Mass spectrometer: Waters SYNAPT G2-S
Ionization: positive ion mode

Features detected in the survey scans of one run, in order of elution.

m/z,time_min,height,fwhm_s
229.032,1.19,1.2e3,32
311.124,1.19,1.2e3,20
263.075,1.19,1.1e3,15
125.060,1.19,8.5e2,28
244.169,1.19,6.5e2,21
210.112,1.19,6.3e2,32
250.071,1.19,5.4e2,20
164.107,1.24,1.6e3,24
369.077,1.24,1.5e3,21
409.207,1.24,1.3e3,20
269.058,1.24,1.0e3,32
182.117,1.24,7.7e2,33
363.028,1.24,7.5e2,17
197.092,1.24,7.2e2,21
237.086,1.32,1.5e3,21
406.095,1.32,1.4e3,40
200.128,1.32,1.3e3,40
249.086,1.32,1.1e3,24
193.047,1.32,7.8e2,20
135.042,1.38,1.7e3,17
118.064,1.38,1.4e3,49
149.060,1.38,1.2e3,25
288.120,1.46,1.7e3,28
159.028,1.46,7.7e2,17
268.124,2.52,1.7e3,42
369.115,2.58,1.8e3,30
217.122,3.02,1.1e3,54
121.065,3.36,1.8e3,42
245.078,3.36,1.2e3,46
170.096,3.45,9.2e2,131
194.118,3.45,8.7e2,136
175.075,3.57,1.6e3,24
193.085,3.57,1.5e3,29
321.166,3.57,1.3e3,26
341.156,3.65,1.7e3,41
279.093,3.65,1.3e3,131
279.121,3.71,1.3e3,26
173.078,3.71,9.6e2,41
455.188,3.79,1.8e3,55
161.096,3.79,1.7e3,50
561.299,3.79,1.5e3,33
501.258,3.79,1.4e3,24
125.986,3.85,9.9e2,119
126.971,3.93,1.5e3,157
277.141,3.93,1.5e3,58
201.956,3.93,1.3e3,66
337.162,3.93,7.5e2,29
237.110,3.99,1.2e3,87
114.066,4.05,7.8e2,132
523.251,4.19,1.2e3,29
221.153,4.19,8.7e2,49
332.140,4.19,6.6e2,25
523.270,4.27,1.5e3,24
131.085,4.27,1.3e3,112
647.305,4.27,1.1e3,33
189.127,4.27,1.0e3,37
163.112,4.33,1.7e3,32
223.132,4.33,1.6e3,46
219.102,4.33,1.2e3,21
235.095,4.33,1.2e3,24
143.085,4.33,1.1e3,53
128.062,4.33,9.8e2,34
632.337,4.33,9.1e2,25
145.064,4.33,6.4e2,32
217.085,4.33,5.6e2,32
195.138,4.42,1.7e3,20
177.128,4.53,1.2e3,58
221.115,4.53,1.2e3,37
187.111,4.53,1.2e3,34
301.073,4.53,9.7e2,46
251.095,4.53,6.0e2,20
217.122,4.62,7.5e2,49
141.959,4.62,6.5e2,90
148.112,4.62,5.6e2,57
423.125,4.62,4.9e2,29
141.070,4.67,9.5e2,41
142.966,4.67,9.5e2,124
158.961,4.67,9.4e2,119
130.966,4.75,1.1e3,124
209.939,4.75,1.1e3,87
136.931,4.75,9.8e2,64
534.291,4.75,8.6e2,29
433.145,4.75,7.8e2,24
117.960,4.75,4.7e2,49
167.917,4.81,1.3e3,119
115.965,4.81,1.2e3,140
471.182,4.89,1.1e3,41
379.099,4.89,1.0e3,34
236.938,4.89,9.7e2,54
476.244,4.89,8.2e2,20
453.208,4.95,1.6e3,54
139.988,4.95,1.6e3,165
245.894,4.95,1.5e3,95
191.940,4.95,1.5e3,145
144.992,4.95,8.8e2,112
245.117,4.95,7.5e2,40
214.918,4.95,4.4e2,20
227.883,4.95,4.2e2,49
151.922,5.01,1.3e3,102
431.187,5.01,1.3e3,15
177.055,5.01,1.1e3,24
192.949,5.01,9.3e2,115
181.932,5.01,7.9e2,69
271.205,5.09,1.7e3,13
261.110,5.09,1.3e3,32
171.149,5.09,7.8e2,61
690.108,5.09,5.6e2,32
309.936,5.09,4.9e2,40
117.935,5.15,1.2e3,124
688.912,5.15,8.0e2,44
208.943,5.23,1.5e3,86
112.956,5.23,1.5e3,136
159.956,5.23,1.1e3,136
759.794,5.23,1.1e3,25
231.100,5.23,9.4e2,49
137.060,5.23,7.9e2,37
195.087,5.23,4.6e2,24
759.590,5.29,1.1e3,25
218.928,5.29,1.1e3,119
250.899,5.29,8.5e2,69
114.971,5.29,7.4e2,69
149.059,5.29,6.6e2,42
179.917,5.29,4.2e2,49
100.957,5.37,9.5e2,140
201.126,5.37,6.6e2,24
175.112,5.37,6.0e2,24
221.153,5.49,1.6e3,16
689.908,5.57,1.4e3,16
567.796,5.57,1.3e3,24
697.901,5.63,1.7e3,13
675.500,5.63,1.7e3,17
698.311,5.77,1.7e3,17
809.410,5.86,1.8e3,30
706.364,5.86,1.7e3,30
837.421,5.98,1.4e3,38
201.163,6.35,1.8e3,76
427.193,6.41,1.7e3,33
847.426,6.41,1.2e3,30
130.050,6.48,1.5e3,45
163.112,6.48,1.4e3,21
723.044,6.56,1.5e3,21
275.200,6.56,1.5e3,54
411.235,6.56,1.4e3,30
774.768,6.62,1.8e3,38
217.158,6.76,1.8e3,42
249.185,6.76,1.7e3,55
375.178,6.76,1.5e3,37
335.183,6.76,1.2e3,50
351.176,6.76,1.1e3,29
353.193,6.85,1.7e3,42
273.184,6.85,1.4e3,55
309.203,6.91,1.8e3,29
163.148,6.91,1.8e3,38
347.182,6.91,1.3e3,24
547.357,6.91,1.2e3,26
307.189,6.97,1.3e3,54
232.996,6.97,1.2e3,25
301.154,6.97,8.8e2,21
491.259,7.05,1.0e3,29
337.199,7.05,8.6e2,29
537.265,7.11,1.5e3,41
140.068,7.19,1.7e3,81
459.195,7.25,1.5e3,41
383.167,7.25,7.5e2,20
243.211,7.25,7.5e2,17
633.359,7.33,5.8e2,25
493.240,7.33,5.7e2,24
497.234,7.33,5.4e2,28
144.992,7.33,4.0e2,48
495.255,7.39,1.5e3,20
483.253,7.39,9.6e2,29
370.204,7.39,8.9e2,17
531.251,7.39,3.6e2,32
301.180,7.45,8.2e2,24
365.319,7.45,8.1e2,15
347.220,7.45,7.3e2,45
689.702,7.45,3.9e2,36
527.316,7.45,3.3e2,32
231.138,7.53,9.3e2,33
233.153,7.53,6.7e2,17
140.993,7.53,5.6e2,88
537.301,7.58,1.6e3,12
323.183,7.58,8.8e2,16
497.269,7.58,7.8e2,21
495.291,7.58,4.9e2,32
280.097,7.58,3.0e2,68
429.299,7.72,1.0e3,28
286.311,7.72,9.4e2,20
447.235,7.72,7.6e2,20
429.240,7.72,4.7e2,23
507.286,7.80,4.8e2,23
247.167,7.80,4.0e2,73
371.162,7.80,4.0e2,28
674.697,7.80,3.8e2,64
689.712,7.86,3.7e2,40
329.208,7.92,1.2e3,36
257.138,7.92,3.6e2,31
143.981,7.92,3.5e2,64
105.070,7.92,3.5e2,25
311.218,7.92,3.4e2,33
230.144,7.92,3.2e2,31
345.203,8.05,1.6e3,25
141.983,8.05,1.6e3,154
323.162,8.05,7.5e2,12
116.973,8.05,2.8e2,20
133.063,8.13,9.6e2,56
117.960,8.13,9.4e2,117
193.131,8.13,4.8e2,118
101.964,8.13,3.5e2,51
844.123,8.13,2.7e2,31
221.160,8.13,2.2e2,41
689.506,8.19,4.2e2,32
112.967,8.19,3.0e2,48
134.068,8.19,2.1e2,28
165.991,8.27,6.4e2,81
325.200,8.27,5.3e2,28
257.134,8.27,3.5e2,25
143.959,8.27,3.4e2,118
271.187,8.32,1.5e3,28
315.193,8.32,4.8e2,36
245.101,8.32,2.9e2,48
441.295,8.32,2.1e2,40
768.443,8.38,1.7e3,15
746.428,8.38,1.7e3,15
702.406,8.38,1.6e3,15
385.177,8.38,1.4e3,28
790.459,8.38,9.7e2,23
284.330,8.38,8.9e2,16
321.201,8.38,6.5e2,20
593.335,8.38,4.9e2,20
333.203,8.38,4.2e2,15
405.174,8.38,3.6e2,56
142.985,8.38,2.2e2,53
331.210,8.38,2.0e2,28
136.112,8.38,1.8e2,23
658.381,8.46,1.4e3,12
549.307,8.46,6.4e2,23
614.354,8.46,6.3e2,16
636.867,8.46,5.3e2,15
100.510,8.46,4.5e2,113
291.156,8.46,3.3e2,28
263.198,8.52,1.8e3,25
124.964,8.52,1.5e3,109
235.168,8.52,1.3e3,16
215.888,8.52,3.1e2,51
132.055,8.52,2.8e2,36
126.960,8.60,7.3e2,73
441.228,8.60,3.3e2,28
167.986,8.60,3.0e2,60
379.244,8.66,8.8e2,25
133.975,8.66,3.2e2,56
279.193,8.74,1.7e3,15
269.209,8.74,1.1e3,25
473.306,8.74,9.9e2,28
219.174,8.74,4.4e2,25
174.090,8.85,5.0e2,37
230.249,8.85,4.4e2,29
230.143,8.85,3.5e2,25
573.337,8.93,1.1e3,20
537.303,8.93,7.5e2,24
319.222,8.93,4.5e2,37
184.073,8.99,1.4e3,25
227.200,8.99,4.4e2,48
291.229,9.07,1.4e3,22
550.429,9.07,1.4e3,29
683.431,9.07,1.2e3,20
156.042,9.07,7.3e2,82
363.249,9.13,1.8e3,17
321.239,9.13,1.7e3,37
133.064,9.13,1.2e3,125
273.096,9.13,5.8e2,36
181.072,9.13,4.2e2,170
343.221,9.21,7.6e2,25
185.114,9.21,7.4e2,57
261.130,9.21,6.8e2,62
220.111,9.21,5.9e2,242
307.224,9.27,1.1e3,12
345.240,9.27,5.6e2,32
487.358,9.33,1.8e3,29
677.477,9.33,1.7e3,15
623.376,9.33,9.5e2,65
153.067,9.33,4.5e2,93
399.213,9.41,1.8e3,29
317.118,9.41,1.4e3,17
332.330,9.41,1.1e3,177
415.186,9.41,7.1e2,20
242.847,9.41,5.4e2,29
333.149,9.41,3.3e2,20
377.266,9.41,3.3e2,24
665.296,9.41,2.9e2,32
329.206,9.41,2.5e2,45
171.100,9.47,1.6e3,248
423.282,9.47,1.3e3,13
622.468,9.47,9.7e2,25
319.260,9.47,9.5e2,25
138.055,9.47,7.0e2,85
449.196,9.47,3.6e2,24
445.166,9.47,3.2e2,116
577.244,9.47,2.5e2,25
371.255,9.55,1.7e3,17
199.180,9.55,1.3e3,125
531.385,9.55,1.3e3,29
313.234,9.55,5.5e2,80
398.241,9.55,4.6e2,53
503.331,9.55,4.4e2,29
299.109,9.55,3.0e2,41
663.460,9.61,1.4e3,25
185.115,9.61,1.3e3,41
391.281,9.61,1.1e3,24
385.293,9.61,1.1e3,40
441.300,9.61,9.3e2,41
441.259,9.61,9.0e2,15
104.071,9.61,5.7e2,32
335.221,9.61,5.7e2,45
351.252,9.61,5.6e2,40
251.125,9.61,5.2e2,32
350.253,9.61,5.2e2,96
399.247,9.61,3.8e2,113
152.082,9.61,3.4e2,93
162.112,9.61,2.8e2,57
114.066,9.69,1.7e3,113
136.048,9.69,1.7e3,15
413.288,9.69,1.6e3,12
395.240,9.69,1.6e3,15
457.291,9.69,1.6e3,12
481.313,9.69,1.5e3,24
337.104,9.69,1.4e3,133
361.145,9.69,1.4e3,89
236.167,9.69,1.3e3,44
745.590,9.69,1.3e3,15
441.295,9.69,1.3e3,45
335.255,9.69,1.1e3,15
194.118,9.69,9.5e2,73
771.606,9.69,9.4e2,28
329.229,9.69,9.2e2,24
239.089,9.69,8.1e2,120
229.155,9.69,7.4e2,57
515.354,9.69,7.4e2,20
133.064,9.69,7.2e2,65
182.057,9.69,7.1e2,72
705.515,9.69,6.1e2,28
304.299,9.69,6.1e2,213
307.187,9.69,6.0e2,49
279.193,9.69,5.6e2,50
226.159,9.69,5.1e2,145
369.260,9.69,4.4e2,48
259.115,9.69,4.3e2,85
303.105,9.69,4.2e2,116
338.342,9.69,3.6e2,28
151.087,9.69,2.7e2,48
200.863,9.74,1.3e3,93
224.029,9.74,9.6e2,80
427.302,9.74,9.0e2,24
132.077,9.74,8.4e2,60
285.203,9.74,6.4e2,133
157.084,9.74,3.9e2,68
291.157,9.74,3.4e2,37
360.362,9.74,3.1e2,52
137.071,9.74,2.8e2,37
609.358,9.80,1.6e3,33
383.276,9.80,1.3e3,20
360.242,9.80,1.3e3,145
250.178,9.80,9.7e2,41
761.561,9.80,8.9e2,53
326.377,9.80,8.8e2,72
495.332,9.80,4.9e2,28
379.113,9.80,4.7e2,20
451.300,9.80,3.9e2,20
333.334,9.80,2.9e2,28
343.131,9.88,1.4e3,36
136.022,9.88,6.4e2,37
114.091,9.88,5.1e2,88
308.206,9.88,3.7e2,85
185.889,9.88,3.5e2,28
139.123,9.88,3.1e2,40
429.296,9.94,1.6e3,13
787.586,9.94,8.4e2,36
354.285,9.94,8.1e2,32
164.107,9.94,3.1e2,32
419.310,9.94,2.7e2,20
327.099,10.02,1.7e3,25
122.096,10.02,1.3e3,101
187.126,10.02,1.2e3,237
207.111,10.02,8.9e2,28
285.131,10.02,5.8e2,101
255.118,10.02,4.1e2,64
251.126,10.02,4.1e2,64
719.524,10.02,4.0e2,52
134.097,10.02,3.8e2,51
465.315,10.08,1.6e3,20
213.146,10.08,1.1e3,248
176.118,10.08,8.4e2,48
317.136,10.08,5.5e2,40
189.113,10.08,5.5e2,72
479.333,10.08,5.2e2,36
350.266,10.08,4.2e2,129
621.389,10.08,4.0e2,40
421.145,10.08,4.0e2,92
537.356,10.08,3.9e2,48
338.107,10.08,3.7e2,48
